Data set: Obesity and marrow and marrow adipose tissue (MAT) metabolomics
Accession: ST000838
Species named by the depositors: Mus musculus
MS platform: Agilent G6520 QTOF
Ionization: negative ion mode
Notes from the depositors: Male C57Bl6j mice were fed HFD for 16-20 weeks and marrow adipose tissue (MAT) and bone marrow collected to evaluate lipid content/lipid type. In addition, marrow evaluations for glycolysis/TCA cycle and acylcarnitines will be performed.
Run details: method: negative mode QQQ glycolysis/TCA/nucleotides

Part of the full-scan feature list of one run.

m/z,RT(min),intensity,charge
275.074,2.16,1.1e3,-
404.173,2.16,1.1e3,-
245.064,2.16,1.0e3,-
460.195,2.18,1.6e3,-
498.236,2.18,1.6e3,-
128.037,2.18,1.5e3,-
276.054,2.18,1.3e3,-
739.463,2.18,1.2e3,-
114.936,2.18,1.2e3,-
957.975,2.19,1.7e3,-
250.043,2.19,1.5e3,-
194.908,2.19,1.5e3,-
132.902,2.21,1.7e3,-
112.987,2.21,1.5e3,-
195.050,2.21,1.4e3,-
540.259,2.21,1.3e3,-
332.112,2.21,8.7e2,-
694.323,2.23,1.9e3,-
402.159,2.23,1.8e3,-
333.141,2.23,1.8e3,-
548.242,2.23,1.5e3,-
400.154,2.23,1.4e3,-
877.424,2.23,1.2e3,-
612.293,2.23,1.2e3,-
255.093,2.23,1.2e3,-
129.057,2.23,1.0e3,-
271.094,2.24,1.9e3,-
285.095,2.24,1.8e3,-
913.425,2.24,1.6e3,-
857.416,2.24,1.6e3,-
863.420,2.24,1.6e3,-
291.124,2.24,1.5e3,-
865.412,2.24,1.5e3,-
881.414,2.24,1.4e3,-
875.419,2.24,1.4e3,-
893.429,2.24,1.4e3,-
829.398,2.24,1.2e3,-
700.343,2.24,1.1e3,-
744.365,2.24,1.0e3,-
792.379,2.24,1.0e3,-
911.438,2.26,1.6e3,-
895.429,2.26,1.5e3,-
944.948,2.26,1.3e3,-
844.955,2.26,1.3e3,-
598.297,2.26,8.5e2,-
794.955,2.27,1.9e3,-
167.838,2.27,1.5e3,-
841.389,2.27,1.4e3,-
845.428,2.27,1.1e3,-
394.980,2.29,1.5e3,-
280.987,2.29,1.5e3,-
580.966,2.29,1.0e3,-
680.965,2.29,9.9e2,-
644.965,2.29,8.2e2,-
530.972,2.29,8.2e2,-
430.978,2.31,1.5e3,-
694.960,2.31,1.3e3,-
171.833,2.31,1.1e3,-
480.974,2.31,9.2e2,-
630.965,2.31,8.5e2,-
164.840,2.32,1.3e3,-
490.283,2.32,9.0e2,-
287.917,2.36,1.6e3,-
444.977,2.36,1.6e3,-
230.989,2.36,1.4e3,-
136.936,2.36,8.2e2,-
293.178,2.37,1.2e3,-
364.891,2.39,1.3e3,-
411.114,2.39,7.9e2,-
409.267,2.41,9.4e2,-
571.355,2.42,1.0e3,-
250.980,2.42,8.5e2,-
329.926,2.42,8.0e2,-
527.327,2.44,1.7e3,-
365.239,2.44,1.5e3,-
250.984,2.44,1.2e3,-
301.217,2.44,9.2e2,-
130.994,2.46,1.6e3,-
330.977,2.46,1.5e3,-
557.336,2.46,1.4e3,-
111.003,2.46,9.8e2,-
493.500,2.46,7.7e2,-
465.464,2.49,1.6e3,-
377.239,2.49,1.4e3,-
411.381,2.49,9.4e2,-
499.296,2.51,1.9e3,-
180.992,2.51,1.5e3,-
587.352,2.51,1.4e3,-
529.302,2.51,1.3e3,-
119.021,2.52,1.6e3,-
485.282,2.52,1.5e3,-
171.140,2.52,1.3e3,-
395.390,2.54,1.4e3,1
423.423,2.56,1.5e3,-
327.023,2.56,1.3e3,-
409.409,2.56,9.8e2,-
177.042,2.56,9.2e2,-
383.358,2.57,1.4e3,1
288.067,2.57,8.5e2,-
337.906,2.57,7.7e2,-
317.094,2.59,1.1e3,-
341.031,2.59,9.9e2,-
155.949,2.59,7.9e2,-
426.972,2.61,9.8e2,-
397.356,2.61,7.6e2,-
381.377,2.62,1.7e3,1
517.094,2.64,1.5e3,-
353.345,2.66,1.3e3,-
303.225,2.66,1.3e3,-
316.067,2.66,1.1e3,-
294.136,2.67,9.2e2,-
276.051,2.69,1.2e3,-
327.019,2.69,1.2e3,-
501.270,2.71,9.3e2,-
577.131,2.71,9.3e2,1
369.127,2.71,8.1e2,-
763.380,2.71,8.1e2,-
563.116,2.72,1.4e3,-
515.294,2.72,9.3e2,-
194.911,2.74,8.4e2,-
288.070,2.76,9.8e2,-
280.985,2.76,9.8e2,-
239.070,2.79,1.1e3,-
111.003,2.79,8.7e2,-
119.022,2.81,1.7e3,-
293.175,2.81,1.0e3,-
372.143,2.81,8.1e2,-
318.066,2.81,7.6e2,-
366.892,2.84,8.6e2,-
194.907,2.84,8.3e2,-
837.425,2.87,9.1e2,-
329.098,2.89,1.5e3,-
276.054,2.89,1.2e3,-
322.172,2.89,1.2e3,-
275.109,2.89,1.1e3,-
379.256,2.89,9.7e2,-
587.339,2.89,9.5e2,-
297.034,2.89,9.2e2,-
691.351,2.89,9.0e2,-
747.385,2.89,8.8e2,-
299.256,2.90,1.1e3,-
853.438,2.90,8.9e2,-
331.102,2.92,1.1e3,-
356.998,2.92,9.9e2,-
515.285,2.92,9.0e2,-
735.379,2.92,8.8e2,-
337.901,2.92,8.2e2,-
211.064,2.92,8.0e2,-
777.394,2.92,7.9e2,-
461.263,2.94,1.4e3,-
171.103,2.94,1.1e3,-
749.376,2.94,1.1e3,-
689.354,2.94,9.8e2,-
793.396,2.94,9.7e2,-
763.387,2.94,9.5e2,-
321.213,2.94,9.1e2,-
725.349,2.94,8.9e2,1
821.417,2.94,8.4e2,-
177.042,2.95,1.5e3,-
211.934,2.95,1.3e3,-
180.992,2.95,1.1e3,-
779.398,2.95,1.1e3,-
212.979,2.95,9.2e2,-
765.387,2.97,1.1e3,-
259.924,2.97,9.7e2,-
733.376,2.97,9.4e2,-
194.910,2.97,8.1e2,-
431.190,2.97,7.9e2,-
119.029,2.99,1.5e3,-
314.909,2.99,1.4e3,-
665.328,2.99,1.3e3,-
633.321,2.99,1.2e3,-
347.090,2.99,9.4e2,-
719.370,2.99,9.4e2,-
289.910,2.99,8.4e2,-
823.422,2.99,8.1e2,-
472.253,2.99,7.8e2,-
193.069,3.00,1.4e3,-
134.049,3.00,1.2e3,-
470.259,3.00,1.1e3,-
271.233,3.00,9.7e2,-
543.289,3.00,8.3e2,-
250.040,3.02,1.2e3,-
677.354,3.02,1.1e3,-
705.360,3.02,1.1e3,1
171.137,3.02,1.1e3,-
545.281,3.02,9.9e2,-
291.105,3.02,7.9e2,-
503.044,3.02,7.6e2,-
663.339,3.04,1.6e3,-
707.357,3.04,1.5e3,1
267.235,3.04,1.3e3,-
303.233,3.04,1.1e3,-
675.350,3.04,1.0e3,-
793.407,3.04,9.7e2,1
268.903,3.04,9.4e2,-
703.357,3.04,8.4e2,-
723.358,3.05,1.3e3,-
661.344,3.05,1.1e3,-
331.097,3.05,9.8e2,-
